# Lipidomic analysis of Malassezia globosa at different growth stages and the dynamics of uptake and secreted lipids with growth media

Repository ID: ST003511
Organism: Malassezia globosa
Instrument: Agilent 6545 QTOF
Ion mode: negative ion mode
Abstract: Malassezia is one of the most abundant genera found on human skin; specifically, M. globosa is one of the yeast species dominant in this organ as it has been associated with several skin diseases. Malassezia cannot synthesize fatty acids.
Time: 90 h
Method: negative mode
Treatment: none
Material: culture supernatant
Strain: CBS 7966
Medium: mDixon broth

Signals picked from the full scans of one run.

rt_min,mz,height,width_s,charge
1.02,205.014,2.1e3,9,-
1.02,326.196,2.0e3,2,-
1.02,490.320,1.1e3,2,-
1.02,403.307,9.2e2,3,-
1.02,133.009,2.1e3,4,-
1.02,841.548,1.5e3,1,1
1.02,213.131,9.5e2,2,-
1.03,533.309,1.6e3,4,-
1.03,965.613,1.1e3,5,1
1.03,572.330,1.1e3,8,-
1.04,746.469,1.5e3,5,-
1.04,549.235,1.3e3,5,-
1.04,537.241,1.2e3,3,-
1.04,445.116,1.5e3,3,-
1.04,643.439,1.5e3,2,-
1.04,550.203,1.3e3,2,-
1.04,870.541,1.2e3,4,-
1.04,1369.311,1.1e3,3,-
1.05,445.037,1.7e3,3,-
1.05,445.059,1.6e3,3,-
1.05,538.316,1.1e3,7,-
1.05,949.616,1.1e3,7,1
1.05,584.316,9.2e2,2,-
1.06,495.314,1.6e3,3,-
1.06,786.521,1.5e3,5,1
1.06,758.490,1.4e3,4,1
1.06,975.614,1.3e3,5,-
1.06,890.563,1.1e3,3,1
1.06,1355.928,1.0e3,4,1
1.06,535.324,1.9e3,7,-
1.06,566.314,1.7e3,4,1
1.06,560.333,1.5e3,4,-
1.06,515.325,1.0e3,4,-
1.06,871.546,1.0e3,5,-
1.06,608.322,9.8e2,4,-
1.06,543.231,9.3e2,3,-
1.07,742.495,2.2e3,7,1
1.07,607.325,9.5e2,4,-
1.07,969.641,9.4e2,3,1
1.07,1354.924,1.3e3,3,-
